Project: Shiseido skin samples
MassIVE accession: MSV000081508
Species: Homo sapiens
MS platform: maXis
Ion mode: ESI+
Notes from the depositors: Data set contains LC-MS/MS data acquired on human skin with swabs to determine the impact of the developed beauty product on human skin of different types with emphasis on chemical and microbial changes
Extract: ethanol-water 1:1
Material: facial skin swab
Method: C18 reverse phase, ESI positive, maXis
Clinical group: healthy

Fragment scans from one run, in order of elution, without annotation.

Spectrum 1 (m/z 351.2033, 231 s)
strong (>30%): 349.197 342.104 340.899 331.219 323.164 320.892 313.201 308.143 295.123 286.884 257.032 252.875 251.132 233.087 189.020 157.911 133.099
medium (5-30%): 290.238 158.111

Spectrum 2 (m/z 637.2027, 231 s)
strong (>30%): 635.515 635.373 440.149
medium (5-30%): 603.368 593.433 590.853 583.338 581.545 575.303 542.525 515.679 515.025 512.507 460.242 459.997 456.811 447.217 428.139 427.112 416.072 377.002 374.897 373.225 350.886 343.130 330.181 326.157 323.108 318.141 297.101 294.164 224.114 221.127 209.054 191.026 187.069

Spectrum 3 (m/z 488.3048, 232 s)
strong (>30%): 215.126 199.131
medium (5-30%): 485.818 485.447 482.885 477.273 473.988 464.904 452.263 450.859 447.850 442.486 440.856 432.723 425.119 414.255 412.984 346.138 336.865 323.053 320.878 295.818 293.088 275.099 260.128 254.172 237.160 224.101 216.133 201.137 199.159 193.047 189.111 183.104 135.071 133.084

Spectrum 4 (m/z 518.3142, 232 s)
strong (>30%): 229.141 215.126
medium (5-30%): 516.485 516.272 507.495 501.128 499.478 498.500 497.247 456.186 454.946 443.751 423.116 395.666 393.154 387.024 380.854 374.887 350.945 341.149 338.164 311.245 309.995 303.158 287.118 281.111 277.103 230.147 219.059 216.128 213.064 211.073 203.070 136.006 116.107 83.045

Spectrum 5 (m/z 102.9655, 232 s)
strong (>30%): 100.528 97.028 84.959
medium (5-30%): 90.526 88.021

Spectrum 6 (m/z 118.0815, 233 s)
strong (>30%): 118.085
medium (5-30%): 100.027

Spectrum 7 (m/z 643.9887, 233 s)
strong (>30%): 641.457 633.840 618.179 610.595 598.806 582.361 562.621 551.319 547.258 539.712 497.168 489.113 489.074 481.032 476.110 462.922 458.156 452.190 444.156 434.149 386.040 385.125 344.422 315.139 307.049 296.098 271.092 233.065 221.092 213.064 200.104 183.103 181.051 175.040 151.073 146.114

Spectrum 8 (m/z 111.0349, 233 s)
strong (>30%): 97.029 88.023 87.001 79.015
medium (5-30%): 99.860

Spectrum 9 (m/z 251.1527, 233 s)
strong (>30%): 234.953 231.934 229.993 227.019 208.140 206.990 198.934 141.054
medium (5-30%): 214.909

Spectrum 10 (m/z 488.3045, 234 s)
strong (>30%): 486.578 446.823 368.999 295.868 215.129 199.128 123.046
medium (5-30%): 473.307 473.194 467.820 466.855 459.199 453.871 434.889 430.851 421.069 410.962 395.866 390.885 377.165 346.091 336.290 315.144 309.207 307.243 263.075 254.999 245.131 221.152 215.914 213.150 185.153 180.077 165.054 133.081 90.064

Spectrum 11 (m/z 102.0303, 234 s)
strong (>30%): 99.530 88.021

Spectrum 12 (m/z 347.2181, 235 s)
strong (>30%): 345.213 330.982 317.829 311.881 291.105 288.896 269.125 165.088 109.100
medium (5-30%): 191.074

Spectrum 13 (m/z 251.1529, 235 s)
strong (>30%): 246.955 234.956 233.074 233.011 230.931 228.054 212.919 193.095 130.931

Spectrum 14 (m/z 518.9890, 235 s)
strong (>30%): 508.007 507.511 191.107
medium (5-30%): 517.400 516.489 499.185 499.096 499.000 498.483 492.571 487.116 472.463 468.720 458.528 453.942 436.900 421.833 418.227 413.270 394.850 389.045 355.841 334.965 325.218 321.925 307.896 291.129 267.130 250.906 245.075 188.986 184.122 175.075 164.084 157.087 121.086

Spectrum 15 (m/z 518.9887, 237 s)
strong (>30%): 507.492 498.488 489.507
medium (5-30%): 517.291 517.004 510.018 507.995 498.172 491.741 487.744 473.822 469.763 411.130 404.497 393.867 386.861 366.875 354.034 324.096 302.926 296.090 293.173 278.916 255.090 239.148 231.137 229.140 223.891 213.165 169.084 155.986 149.141 134.026 117.021 115.092 113.984

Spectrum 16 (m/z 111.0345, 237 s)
strong (>30%): 102.866 97.028 95.015 90.005 88.023
medium (5-30%): 100.046 87.960

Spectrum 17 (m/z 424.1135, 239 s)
strong (>30%): 422.260 421.265 421.143 404.146 394.716 388.127 385.262 385.110 382.262 372.679 361.202 348.111 343.106 331.177 325.277 325.216 325.176 316.894 316.855 300.131 269.170 259.098 237.103 235.115 212.129 199.117 189.002 179.065 167.086 161.088 156.074 154.060 145.012 143.112
medium (5-30%): 339.241 192.076

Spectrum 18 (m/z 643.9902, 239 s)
strong (>30%): 642.208 641.280 627.219 625.253 623.340 612.526 561.998 540.581 533.049 497.810 475.124 474.833 467.828 440.103 430.986 428.072 425.389 421.117 418.156 413.122 401.283 388.253 387.148 385.124 371.101 332.114 311.123 277.102 263.084 252.092 235.100 207.057 181.049 177.004 145.096 89.060

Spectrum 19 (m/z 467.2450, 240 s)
strong (>30%): 465.246 450.012 447.668 446.854 414.876 394.852 386.893 385.344 370.872 363.209 339.156 335.062 312.870 300.911 283.071 267.972 255.967 252.144 251.122 246.105 245.156
medium (5-30%): 464.896 464.292 442.208 429.323 406.224 392.821 322.139 293.136 265.141 254.131 244.088 172.951 161.102 143.108 130.071

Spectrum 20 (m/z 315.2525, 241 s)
strong (>30%): 212.198
medium (5-30%): 313.165 213.206 149.056
weak (<5%): 312.214 279.184 268.880 214.205 197.119 120.071 119.081 109.063

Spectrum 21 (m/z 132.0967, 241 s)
strong (>30%): 132.096 113.962 96.935 86.110 86.097

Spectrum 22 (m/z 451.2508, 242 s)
strong (>30%): 449.249 393.223 392.991 349.206 337.139 335.185 327.122 289.141 265.151 248.148 193.080 191.129 161.055 135.070
medium (5-30%): 449.199 440.222 434.259 433.253 432.872 422.901 396.973 394.235 393.263 391.202 381.165 375.214 359.246 352.220 351.237 305.178 251.114 245.019 213.251 167.066 159.122 111.040

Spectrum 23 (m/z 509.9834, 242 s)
strong (>30%): 507.998 507.493 498.488 325.149
medium (5-30%): 507.798 507.286 501.673 493.321 476.306 474.814 453.952 452.503 452.004 451.489 407.830 391.202 371.144 363.019 359.103 349.281 349.160 342.896 340.131 322.931 314.206 301.163 291.158 255.050 247.930 220.965 208.136 177.116 173.129 171.004 137.054 89.061

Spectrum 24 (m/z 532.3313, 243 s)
strong (>30%): 243.160 215.128
medium (5-30%): 529.305 519.489 519.002 517.258 517.005 515.299 507.497 473.980 454.741 442.992 424.469 405.854 401.760 386.097 346.998 344.056 335.220 309.171 297.142 293.134 267.122 262.061 252.160 247.943 244.159 233.063 230.149 225.107 217.100 216.127 202.119 193.087 111.072 89.059

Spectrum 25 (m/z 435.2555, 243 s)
strong (>30%): 433.257 433.217 419.190 414.363 414.038 406.043 369.031 349.197 331.998 284.140 283.059 280.911 197.094 184.077 169.090
medium (5-30%): 418.318 417.260 417.149 416.105 398.133 394.868 391.233 376.186 365.147 347.221 333.160 331.108 304.138 299.165 193.094 181.087 156.072 152.110 139.077

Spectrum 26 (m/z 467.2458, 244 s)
strong (>30%): 465.234 464.872 459.259 451.266 446.109 443.806 435.227 427.893 427.846 419.241 417.103 386.854 380.379 374.783 367.201 359.835 348.855 323.839 309.166 298.140 296.115 279.151 265.146 263.159 261.127 256.100 252.126 251.129 213.073 209.149 206.088 169.123 163.121 125.096 121.062 116.073

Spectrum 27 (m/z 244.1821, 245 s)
strong (>30%): 226.181
medium (5-30%): 227.152 208.166 208.121 198.185 180.174 173.134 171.079 155.067 133.972 83.090
weak (<5%): 226.232 212.913 191.913 182.160

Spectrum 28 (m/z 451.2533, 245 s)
strong (>30%): 449.261 449.206 448.995 433.253 431.295 430.128 413.172 391.259 391.169 349.205 343.185 342.306 335.218 335.181 333.214 309.168 309.090 306.085 291.157 277.083 276.064 254.036 241.067 232.114 225.004 218.131 201.151 181.085 126.063
medium (5-30%): 448.762 423.138 404.849 334.151 307.147 285.024 110.066

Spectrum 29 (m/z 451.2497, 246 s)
strong (>30%): 449.256 393.225 309.160
medium (5-30%): 449.214 434.290 430.283 421.232 420.157 415.294 415.247 414.113 413.262 405.151 395.860 393.268 377.197 372.392 372.353 347.216 345.137 336.205 335.185 335.148 333.174 333.132 332.188 291.161 284.162 271.147 263.120 262.098 256.973 223.089 163.073 162.121 133.093

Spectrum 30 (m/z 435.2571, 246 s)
strong (>30%): 433.247 433.209 417.253 386.383 379.182 374.173 326.980 268.098 219.063
medium (5-30%): 433.141 422.249 418.226 406.460 397.851 396.824 387.302 375.137 368.878 359.224 357.159 315.227 307.106 282.835 280.127 252.868 252.130 251.130 251.090 224.095 173.999 153.094

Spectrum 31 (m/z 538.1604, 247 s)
strong (>30%): 536.330 535.321 477.288 177.114
medium (5-30%): 531.133 531.015 520.919 516.278 514.675 503.093 491.265 491.169 448.771 432.815 409.267 389.209 373.448 358.135 334.964 332.142 324.096 283.354 258.128 253.172 237.057 235.078 221.136 178.111 176.091 148.047 147.096 133.082 133.069 97.066 89.057 83.047

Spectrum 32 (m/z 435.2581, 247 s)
strong (>30%): 433.252 428.990 346.230 302.088 279.119 253.908 207.063 180.118 177.121
medium (5-30%): 433.001 417.257 417.157 416.891 413.682 398.839 387.230 387.142 381.186 378.237 368.879 364.094 341.363 334.165 319.154 285.157 276.902 270.144 259.053 251.123 208.100 204.082 202.141 181.169 151.114 148.124
weak (<5%): 278.012

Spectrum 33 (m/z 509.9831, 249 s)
strong (>30%): 508.337 508.002 507.498
medium (5-30%): 508.307 507.940 507.807 507.340 492.290 489.896 489.508 481.813 479.312 464.859 454.140 422.260 419.794 415.087 375.274 351.087 331.687 321.105 309.168 306.352 293.130 223.159 215.108 212.130 177.117 173.081 170.059 167.104 160.013 136.006 117.997 117.072 90.062

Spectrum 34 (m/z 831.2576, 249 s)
strong (>30%): 829.285 826.970 823.454 815.268 786.275 778.479 770.940 692.227 673.717 672.193 662.104 660.946 654.774 641.162 636.217 618.716 575.233 569.274 529.154 524.806 523.259 455.275 431.164 425.157 421.120 407.348 404.137 396.137 390.218 353.071 352.101 258.100 209.077 193.082 175.034 161.066

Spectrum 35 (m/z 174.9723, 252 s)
strong (>30%): 164.146 153.122 151.930 138.955 107.962

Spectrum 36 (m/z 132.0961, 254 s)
strong (>30%): 113.963 86.103 86.090
medium (5-30%): 99.949 96.933

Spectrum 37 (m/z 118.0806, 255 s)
strong (>30%): 118.083
medium (5-30%): 100.025 82.014

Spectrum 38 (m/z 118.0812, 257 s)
strong (>30%): 118.085
medium (5-30%): 100.994 99.001

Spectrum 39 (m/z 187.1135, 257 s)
strong (>30%): 187.117
medium (5-30%): 170.906 165.962 155.973 152.951 140.140 95.086
weak (<5%): 151.035

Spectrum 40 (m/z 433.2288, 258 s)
strong (>30%): 431.251 415.238 245.140 227.134 223.087 161.102
medium (5-30%): 430.893 424.844 419.160 399.259 398.224 398.028 397.222 374.884 372.220 370.880 369.994 337.235 305.252 289.113 263.106 248.885 246.144 226.074 225.106 217.097 216.125 209.148 202.107 193.138 189.109 145.052 125.094 123.116 109.029 83.084
